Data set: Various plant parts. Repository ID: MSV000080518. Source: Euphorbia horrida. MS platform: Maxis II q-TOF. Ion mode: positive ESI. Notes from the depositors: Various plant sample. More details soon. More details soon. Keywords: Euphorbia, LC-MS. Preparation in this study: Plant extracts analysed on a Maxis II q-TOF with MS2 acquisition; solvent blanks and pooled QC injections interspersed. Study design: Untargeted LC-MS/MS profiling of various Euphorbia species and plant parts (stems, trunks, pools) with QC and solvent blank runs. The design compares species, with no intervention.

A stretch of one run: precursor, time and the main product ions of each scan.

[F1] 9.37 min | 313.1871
127.038 999
295.172 372
183.101 324
225.125 301
123.081 298
267.176 242
99.043 222
253.122 213
277.160 212
199.112 194

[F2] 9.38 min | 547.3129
353.173 999
354.178 221
335.162 82

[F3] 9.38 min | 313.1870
127.038 999
183.102 408
295.169 305
99.043 275
267.174 272
123.080 206
207.117 153
211.113 144
199.112 137
145.101 127

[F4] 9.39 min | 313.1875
127.039 999
295.170 328
183.102 304
99.045 254
123.080 221
267.174 185
201.116 128
225.126 126
211.115 115
285.184 114

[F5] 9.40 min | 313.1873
127.039 999
99.045 300
295.169 263
183.101 207
267.175 183
225.128 159
123.081 145
285.187 107
211.113 107
128.042 95

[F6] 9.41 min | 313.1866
127.040 999
183.103 334
99.043 280
295.168 163
267.175 124
123.082 101
201.110 92
128.042 87
225.129 82
253.123 66

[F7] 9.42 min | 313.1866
127.040 999
183.102 276
99.043 232
201.115 105
267.176 66
253.126 60
295.172 47
128.044 46
296.172 35
184.106 34

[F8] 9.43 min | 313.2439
127.039 999
99.044 287
183.102 277
201.110 76
128.042 76
295.174 60
267.175 55
123.081 45
253.118 40
145.047 32

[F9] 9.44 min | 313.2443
127.039 999
99.044 312
183.102 261
128.043 83
201.111 82
295.174 41
267.174 32
100.048 30

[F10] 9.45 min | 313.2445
127.039 999
183.103 308
99.044 265
128.043 74
201.112 61
295.168 32

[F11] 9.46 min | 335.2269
149.025 999
223.093 145
149.053 118
303.215 107
238.742 105
187.063 98
150.024 97
151.099 89
255.232 89
168.038 88

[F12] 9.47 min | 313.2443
127.039 999
99.044 364
183.103 256
128.043 62
201.114 51

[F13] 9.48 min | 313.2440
127.039 999
99.044 294
183.102 255
201.113 89
184.109 48
128.043 44

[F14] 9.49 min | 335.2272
149.024 999
223.094 437
107.087 125
277.255 88
152.100 74
249.240 66
256.233 64
147.046 59
150.025 59
190.022 57

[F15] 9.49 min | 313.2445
127.039 999
99.043 313
183.102 238
201.114 88
128.044 63

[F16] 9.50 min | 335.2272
149.024 999
223.093 339
150.028 199
293.066 110
85.099 81
313.052 75
139.140 61
168.947 61
159.964 60
275.104 58

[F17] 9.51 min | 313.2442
127.039 999
99.044 314
183.102 280
128.042 79
201.114 63
145.049 38
184.104 33

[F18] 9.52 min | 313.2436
127.039 999
183.101 297
99.044 257
201.112 89
128.043 82
184.107 39
145.052 33

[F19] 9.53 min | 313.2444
127.039 999
99.044 332
183.102 276
201.112 90
128.043 72
100.047 64
184.107 43

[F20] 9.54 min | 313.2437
127.039 999
183.101 299
99.044 268
128.043 69
201.109 55

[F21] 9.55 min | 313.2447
127.039 999
99.044 321
183.103 280
201.112 89
128.042 60

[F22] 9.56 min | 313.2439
127.039 999
183.103 347
99.045 328
128.043 54
201.112 47

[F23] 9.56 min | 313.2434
127.040 999
183.102 332
99.044 277
201.113 63
128.044 59

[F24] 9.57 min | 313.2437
127.039 999
183.102 414
99.043 337
201.112 80
128.040 71
127.065 40
145.047 31

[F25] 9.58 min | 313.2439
127.039 999
183.102 338
99.043 223
201.114 76
128.040 67
185.115 33
184.102 32

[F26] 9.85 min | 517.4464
441.368 999
423.361 682
193.161 250
149.131 215
123.117 204
442.374 164
268.850 160
191.178 153
109.101 139
153.133 139

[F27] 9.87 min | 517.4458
441.374 999
423.368 435
163.150 132
193.163 128
442.373 110
301.250 99
217.194 87
145.103 81
355.302 80
128.117 80

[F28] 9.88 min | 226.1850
173.132 999
226.182 714
191.143 533
209.153 512
95.086 432
163.150 294
81.069 263
131.087 222
107.084 193
111.080 159

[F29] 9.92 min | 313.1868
295.167 999
225.128 438
277.158 375
211.109 370
285.184 337
267.171 331
199.111 319
107.088 311
191.111 306
127.041 292

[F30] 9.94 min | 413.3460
210.113 999
228.124 712
266.175 689
284.186 238
396.311 211
211.117 130
182.117 127
267.180 124
136.114 89
229.126 61

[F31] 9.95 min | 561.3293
353.173 999
354.175 162
335.162 96

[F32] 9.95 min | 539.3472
313.179 999
295.169 350
314.182 227
191.145 210
107.049 197
267.177 191
251.142 178
225.128 117
193.090 102
207.115 102

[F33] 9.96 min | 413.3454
210.113 999
266.175 660
228.124 658
284.185 169
267.179 116
211.116 111
396.309 105
322.241 85
136.111 82
182.120 73

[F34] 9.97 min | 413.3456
210.113 999
266.175 721
228.124 626
284.187 192
396.310 179
211.117 126
229.128 116
136.112 96
182.118 95
267.179 94

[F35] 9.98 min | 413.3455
210.113 999
266.175 781
228.123 708
284.186 265
396.309 194
182.118 115
229.129 114
211.115 111
267.176 111
136.112 100

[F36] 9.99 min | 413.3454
210.113 999
266.176 741
228.124 729
284.186 306
396.311 229
211.117 139
267.181 118
182.116 80
164.110 78
229.127 57

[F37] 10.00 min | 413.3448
210.113 999
228.126 647
266.175 626
284.186 233
208.098 155
396.312 135
211.118 108
322.238 100
267.178 91
229.127 72

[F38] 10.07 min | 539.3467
313.179 999
295.168 360
314.184 325
191.143 322
249.164 175
251.143 156
267.176 128
107.048 118
207.117 101
225.129 93

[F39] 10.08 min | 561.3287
353.173 999
354.175 247
335.162 115

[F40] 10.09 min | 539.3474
313.181 999
295.169 340
191.144 260
314.183 202
267.174 201
207.117 115
251.145 112
225.129 105
277.160 94
107.049 89

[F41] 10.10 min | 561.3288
353.173 999
354.175 251
335.163 109

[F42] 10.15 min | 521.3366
191.143 999
295.169 978
313.180 879
267.173 311
107.049 258
503.312 235
296.173 195
314.184 187
283.168 127
277.156 123

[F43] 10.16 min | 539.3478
313.180 999
295.170 468
191.143 270
314.183 240
267.174 192
107.049 129
251.144 127
277.160 125
296.172 99
285.186 96

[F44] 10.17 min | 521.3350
191.143 999
295.169 906
313.179 697
267.174 321
107.049 308
296.172 220
503.317 218
277.159 157
314.182 126
192.147 118

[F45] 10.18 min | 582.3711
357.188 999
295.169 816
267.175 352
313.179 314
565.335 266
358.187 251
356.191 206
296.173 157
253.122 149
339.175 147

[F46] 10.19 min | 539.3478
313.181 999
295.170 442
191.144 262
314.184 221
267.175 188
251.143 116
107.049 114
277.159 107
296.172 98
225.128 88

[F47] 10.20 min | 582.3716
357.187 999
295.169 802
267.176 299
313.179 287
358.190 257
356.194 236
565.336 213
296.174 156
329.193 135
280.153 124

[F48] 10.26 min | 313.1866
295.169 999
267.175 507
123.082 420
253.122 336
225.128 332
285.186 253
296.175 248
277.159 227
199.114 219
211.110 218

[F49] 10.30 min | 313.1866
295.169 999
225.130 553
211.113 532
267.173 492
277.169 465
253.126 396
197.133 318
123.082 278
199.113 238
95.082 231

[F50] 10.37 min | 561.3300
353.173 999
354.176 176
335.160 112
336.160 35
355.174 33

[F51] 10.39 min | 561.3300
353.173 999
354.176 196
335.163 106

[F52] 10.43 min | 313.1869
295.169 999
123.080 509
267.176 456
217.123 399
225.128 375
253.123 320
207.117 293
211.112 265
163.113 231
285.186 216

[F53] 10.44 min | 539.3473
313.181 999
295.170 325
314.184 214
191.143 189
267.175 138
107.049 102
277.160 75
331.190 75
285.186 74
211.113 70

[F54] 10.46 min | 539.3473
313.181 999
295.170 310
314.184 212
267.175 153
191.144 150
107.049 86
251.143 86
277.159 82
331.190 78
225.128 71

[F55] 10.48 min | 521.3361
295.169 999
313.179 995
191.144 951
267.175 283
107.049 226
296.174 225
314.186 216
277.158 182
285.185 125
225.130 123

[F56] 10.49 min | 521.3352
191.144 999
295.171 922
313.180 784
267.173 312
314.182 298
107.050 273
285.187 187
296.175 179
503.311 172
277.157 130

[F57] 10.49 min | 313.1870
295.169 999
123.080 523
267.173 498
225.126 377
253.123 322
217.120 282
207.117 280
199.114 274
211.114 242
296.173 217

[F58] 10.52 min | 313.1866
295.169 999
267.173 747
123.079 538
225.126 536
211.111 361
197.131 355
147.080 298
296.167 289
207.122 270
187.117 234

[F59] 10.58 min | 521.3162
491.304 999
295.169 954
107.044 719
252.183 700
441.376 668
462.339 655
313.197 579
109.100 522
458.365 522
498.159 509

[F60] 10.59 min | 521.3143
125.095 999
311.184 740
123.114 694
453.791 633
463.057 618
437.651 587
295.163 579
463.358 579
107.062 557
458.891 541

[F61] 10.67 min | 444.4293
427.394 999
191.180 539
409.383 537
219.212 380
428.395 349
163.148 216
205.197 212
410.388 179
207.175 164
109.100 162

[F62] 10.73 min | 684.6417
427.393 999
219.211 492
409.383 453
428.397 387
191.180 281
444.419 206
410.386 161
163.148 106
207.175 99
149.132 99

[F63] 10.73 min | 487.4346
409.383 999
410.386 321
191.181 289
219.212 114
109.100 109
149.132 102
192.183 78
217.197 73
189.164 69
137.131 61

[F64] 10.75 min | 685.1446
427.393 999
219.211 537
409.383 535
428.396 371
191.180 322
444.420 208
410.386 192
163.148 117
149.132 111
207.175 102

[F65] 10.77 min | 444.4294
427.394 999
409.383 515
191.180 417
219.211 397
428.396 362
207.175 168
410.387 157
163.148 155
109.101 125
149.133 121

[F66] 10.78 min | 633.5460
409.381 999
191.179 237
410.382 204
121.102 180
137.132 170
205.199 161
149.129 151
167.105 141
253.104 116
257.225 113

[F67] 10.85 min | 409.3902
191.180 999
219.211 933
149.132 688
109.100 654
205.195 628
95.085 515
123.115 433
163.146 377
137.133 375
135.117 266

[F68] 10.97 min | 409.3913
219.212 999
191.180 749
109.101 720
149.132 442
137.133 440
95.086 392
163.150 352
205.195 301
217.197 287
135.119 255

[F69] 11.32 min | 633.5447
409.383 999
410.389 156
191.182 133
167.107 111
259.241 100
219.211 96
137.134 94
121.098 72
193.195 67
203.177 61

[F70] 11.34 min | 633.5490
409.384 999
410.385 219
167.107 189
191.181 125
219.208 122
123.115 103
149.130 93
109.101 90
137.132 71
121.103 62

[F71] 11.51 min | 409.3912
219.211 999
191.180 763
137.132 548
149.132 529
109.100 487
163.148 459
205.195 441
95.085 435
203.181 341
123.116 328

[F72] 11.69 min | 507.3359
489.416 999
505.316 637
491.415 200
203.178 150
109.098 125
449.347 122
191.180 121
231.210 119
490.411 112

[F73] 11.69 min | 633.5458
409.381 999
137.134 190
233.179 152
175.130 125
117.090 115
191.180 114
219.209 108
167.110 105
410.383 100
259.237 85

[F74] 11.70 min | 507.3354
489.405 999
505.310 541
490.417 427
427.399 378
135.117 356
163.154 297
121.102 281
205.195 271

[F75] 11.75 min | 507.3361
489.414 999
427.394 745
95.084 704
85.066 667
137.132 622
81.070 534
109.101 519
123.120 513
135.117 500
121.102 455

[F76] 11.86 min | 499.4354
423.360 999
497.396 224
424.366 148
231.214 84
240.091 77
499.429 48
295.149 44
109.103 42
137.135 39
299.232 38

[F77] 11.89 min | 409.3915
219.211 999
191.180 709
149.132 482
137.134 448
109.101 447
95.085 418
163.149 384
205.194 374
123.117 318
203.180 205

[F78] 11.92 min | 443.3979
425.378 999
177.165 641
441.371 612
427.389 598
175.147 420
95.085 417
163.150 398
426.385 366
135.115 338
123.114 300

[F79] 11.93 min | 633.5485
409.384 999
410.384 229
219.209 220
259.239 167
123.113 133
137.131 115
95.085 111
205.194 109
167.109 102
163.151 100

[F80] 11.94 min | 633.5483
409.383 999
410.388 151
167.107 135
191.181 133
219.212 117
137.135 90
163.151 61
205.189 60
231.211 59
149.138 57

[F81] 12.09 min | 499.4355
497.394 999
423.361 160
163.147 104
205.198 69
137.136 54
81.073 49
467.385 45
149.100 45
424.381 41
151.147 40

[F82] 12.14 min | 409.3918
219.211 999
191.180 711
163.148 496
137.132 485
109.101 480
149.132 437
205.195 435
95.085 423
123.117 315
203.181 244

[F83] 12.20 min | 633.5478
409.382 999
410.387 197
167.107 195
137.132 157
219.211 97
191.179 70
271.244 69
217.195 66
203.178 66
209.080 63

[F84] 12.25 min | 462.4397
409.383 999
191.179 598
410.387 401
427.393 358
109.101 289
149.133 286
135.116 285
137.132 282
123.117 225
231.212 196

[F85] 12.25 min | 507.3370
489.412 999
489.317 868
491.312 455
490.417 451
505.314 378
319.189 255
467.387 190
471.395 185
491.415 184
204.181 162

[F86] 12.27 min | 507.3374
489.413 999
489.317 971
490.423 544
491.320 497
505.304 346
149.134 245
490.304 189
471.387 159
319.189 145
491.470 135

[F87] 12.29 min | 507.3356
489.417 999
490.414 538
489.312 527
490.325 240
491.411 233
491.316 231
409.381 222

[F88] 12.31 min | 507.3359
489.415 999
489.315 773
490.410 418
191.182 242
491.320 235
409.387 205
505.305 187
490.316 168
149.132 137
492.317 137

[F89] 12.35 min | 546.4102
185.082 999
245.103 365
357.227 133
167.071 109
139.074 91
186.084 75
297.206 71
227.094 66
183.066 66
203.093 31

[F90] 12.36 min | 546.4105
185.081 999
245.103 350
357.226 170
167.070 100
186.084 96
139.075 88
297.205 61
469.348 37
246.103 36
358.230 35

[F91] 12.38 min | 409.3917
219.212 999
191.181 655
109.100 456
149.132 446
205.196 425
95.085 416
137.132 390
163.148 370
123.116 326
203.180 178

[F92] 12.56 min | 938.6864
758.604 999
759.607 474
760.603 342
740.592 176
920.658 104
761.609 72
741.596 69
742.598 62
921.658 53
922.653 41

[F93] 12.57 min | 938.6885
758.605 999
759.609 500
760.603 314
740.593 187
920.658 126
761.604 88
921.660 74
741.596 74
742.592 73
261.222 32

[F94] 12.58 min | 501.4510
241.108 999
465.372 352
483.368 194
466.374 132
242.112 131
223.096 123
425.375 87
484.373 71
371.243 70
353.231 52

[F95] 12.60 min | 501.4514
241.107 999
465.371 400
483.366 204
223.097 140
242.111 123
466.375 95
353.230 70
425.376 64
499.427 60
241.154 56

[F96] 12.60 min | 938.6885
758.605 999
759.607 492
760.604 278
740.597 197
920.656 100
741.597 85
761.604 66
921.659 54
742.594 43
261.223 36

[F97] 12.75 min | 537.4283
299.301 999
505.317 792
282.285 707
336.182 628
448.309 611
281.297 576
299.345 501
262.108 470
280.120 379
300.312 270

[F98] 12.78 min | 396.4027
338.342 999
321.313 183
339.345 176
97.103 59
303.304 58
142.122 56
95.086 40

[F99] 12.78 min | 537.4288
299.305 999
281.296 544
282.278 384
505.314 366
280.118 282
262.111 208
461.356 194
147.121 174
318.171 174
273.259 169

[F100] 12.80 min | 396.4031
338.342 999
321.316 184
339.346 134
303.305 65

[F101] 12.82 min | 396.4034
338.342 999
339.345 166
321.316 144
303.306 43

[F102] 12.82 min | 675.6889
338.343 999
339.345 241
321.315 131
303.305 42

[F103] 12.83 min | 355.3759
338.342 999
339.345 282
321.315 233
303.304 115
97.101 61
322.319 57
135.116 42
111.116 42
95.085 38
83.085 37

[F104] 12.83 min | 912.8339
409.383 999
410.387 338
167.107 287
338.342 157
219.211 121
191.179 91
259.243 53
137.132 49
411.391 48
109.101 46

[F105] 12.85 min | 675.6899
338.343 999
339.345 208
321.315 109
303.305 35

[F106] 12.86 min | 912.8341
409.384 999
410.387 339
167.107 264
338.342 147
219.211 115
191.180 106
121.101 47
137.132 47
411.390 46
259.242 45

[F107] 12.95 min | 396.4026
338.342 999
339.347 151
321.316 125
303.304 78
111.116 45
114.093 35
83.084 34

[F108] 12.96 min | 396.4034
338.343 999
321.313 112
339.347 108
337.275 90
322.322 49
379.259 48
303.309 42
95.084 39
109.105 34

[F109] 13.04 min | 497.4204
161.075 999
95.084 782
163.153 759
149.133 721
439.346 646
85.066 636
440.350 622
145.103 575
339.237 533
481.388 485

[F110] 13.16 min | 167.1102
107.049 999
149.094 911
167.107 815
121.100 668
93.070 651
131.085 517
111.043 461
81.069 425
79.053 349
97.063 258

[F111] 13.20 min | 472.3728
171.066 999
153.055 255
283.189 163
172.070 112
395.316 92
173.081 89
285.205 89
155.070 75
284.194 40

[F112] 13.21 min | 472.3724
171.065 999
153.055 285
283.190 195
172.068 114
395.315 101
285.206 67
173.079 52
155.072 46
284.191 42
189.077 31

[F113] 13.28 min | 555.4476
254.140 999
236.129 221
255.142 164
366.264 80
234.114 44
252.125 38

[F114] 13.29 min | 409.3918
219.211 999
191.180 671
109.101 531
137.133 518
149.133 467
163.149 453
95.085 441
205.196 394
123.117 356
203.180 203

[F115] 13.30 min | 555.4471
254.140 999
236.129 236
255.143 166
366.262 77
237.131 39
208.134 38
234.113 34
252.123 32

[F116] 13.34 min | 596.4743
189.090 999
409.376 276
88.073 240
409.420 213
190.098 207
254.143 205
365.291 185
498.347 173
279.132 152
95.084 144

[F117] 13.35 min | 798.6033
149.024 999
391.285 869
167.035 413
279.160 309
113.132 281
392.288 225
261.149 127
150.027 94
280.164 45
168.038 40

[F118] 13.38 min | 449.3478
210.113 999
228.121 551
223.117 300
119.084 229
433.347 192
245.155 190
186.029 185
229.123 174
156.083 169
155.074 166
